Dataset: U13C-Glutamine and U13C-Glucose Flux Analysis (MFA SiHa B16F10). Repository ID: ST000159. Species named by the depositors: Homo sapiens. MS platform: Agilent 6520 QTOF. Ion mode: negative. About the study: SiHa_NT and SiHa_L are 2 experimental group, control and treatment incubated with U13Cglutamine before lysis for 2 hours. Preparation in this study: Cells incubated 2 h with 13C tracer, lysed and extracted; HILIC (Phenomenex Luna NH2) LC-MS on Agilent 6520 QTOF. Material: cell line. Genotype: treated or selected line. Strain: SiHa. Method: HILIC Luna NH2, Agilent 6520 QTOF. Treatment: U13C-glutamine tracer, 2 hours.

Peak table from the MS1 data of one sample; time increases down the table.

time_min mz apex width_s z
32.12 312.987 1.0e3 52 -
32.12 318.890 1.0e3 14 -
32.14 212.079 1.1e3 7 -
32.15 138.938 1.0e3 41 -
32.19 233.046 2.0e3 109 -
32.19 318.888 1.2e3 69 -
32.22 306.077 1.4e3 9 -
32.24 261.058 1.2e3 15 -
32.25 291.095 1.0e3 8 -
32.29 277.118 9.6e2 9 -
32.32 176.929 1.2e3 48 -
32.34 194.936 2.9e3 136 -
32.34 192.903 1.7e3 46 -
32.34 209.064 1.1e3 11 -
32.35 253.017 1.8e3 7 -
32.35 326.032 1.2e3 36 -
32.35 173.076 1.0e3 165 -
32.40 209.935 1.2e3 7 -
32.42 227.202 2.5e3 15 -
32.42 212.078 1.1e3 14 -
32.47 306.075 1.5e3 98 -
32.49 209.933 1.1e3 29 -
32.50 254.906 1.0e3 56 -
32.50 141.016 1.0e3 51 -
32.52 233.045 2.0e3 24 -
32.54 253.019 1.9e3 87 -
32.54 209.068 1.2e3 34 -
32.55 406.159 1.8e3 182 -
32.55 294.888 1.1e3 27 -
32.67 192.068 1.1e3 13 -
32.67 326.032 9.9e2 8 -
32.70 254.904 1.2e3 24 -
32.72 409.235 9.8e2 10 -
32.75 465.163 1.5e3 5 -
32.77 208.071 2.6e3 348 -
32.79 286.102 9.3e2 31 -
32.82 192.901 1.0e3 7 -
32.85 270.882 1.3e3 57 -
32.92 291.103 1.0e3 17 -
32.92 261.056 9.6e2 27 -
32.95 249.030 2.3e3 40 -
33.04 209.067 1.1e3 23 -
33.07 195.034 9.5e2 49 -
33.09 192.905 1.0e3 16 -
33.10 208.069 2.4e3 15 -
33.10 214.915 9.3e2 11 -
33.14 270.879 1.2e3 18 -
33.14 293.891 1.1e3 32 -
33.15 98.951 1.2e3 10 -
33.17 289.058 2.1e3 39 -
33.19 465.150 1.3e3 11 -
33.22 234.922 1.5e3 16 -
33.25 176.929 1.2e3 54 -
33.27 272.103 9.9e2 22 -
33.30 332.269 1.5e3 45 -
33.30 270.885 1.1e3 19 -
33.32 177.041 1.8e3 30 -
33.37 211.077 2.2e3 205 -
33.39 465.158 1.5e3 12 -
33.39 443.130 1.3e3 135 -
33.40 326.031 1.4e3 48 -
33.40 534.808 1.2e3 23 -
33.45 312.904 1.2e3 85 -
33.47 209.066 1.2e3 30 -
33.52 120.037 1.6e3 115 -
33.54 465.161 1.6e3 6 -
33.54 327.025 1.1e3 47 -
33.57 233.046 2.1e3 99 -
33.59 386.819 1.0e3 18 -
33.60 318.888 1.0e3 85 -
33.62 294.890 1.0e3 13 -
33.64 261.057 1.1e3 35 -
33.64 534.809 1.1e3 55 -
33.65 208.071 2.2e3 51 -
33.65 332.270 1.3e3 27 -
33.67 212.076 1.1e3 112 -
33.70 192.902 1.2e3 62 -
33.74 192.070 1.4e3 112 -
33.75 417.072 2.7e3 182 -
33.77 306.072 1.2e3 6 -
33.77 440.871 1.1e3 20 -
33.79 257.924 1.1e3 50 -
33.79 272.101 9.4e2 18 -
33.82 253.017 1.7e3 40 -
33.82 465.159 1.4e3 8 -
33.82 209.068 1.4e3 51 -
33.82 291.098 1.0e3 15 -
33.84 334.144 1.0e3 59 -
33.85 289.059 2.7e3 36 -
33.85 261.055 1.0e3 9 -
33.87 330.990 1.1e3 11 -
33.89 325.028 1.8e3 117 -
33.92 414.873 1.2e3 29 -
33.92 293.893 1.2e3 25 -
33.97 120.035 1.2e3 23 -
33.99 409.242 9.5e2 15 -
34.04 326.029 1.4e3 6 -
34.04 395.867 1.1e3 46 -
34.05 353.137 9.9e2 21 -
34.07 289.062 2.2e3 14 -
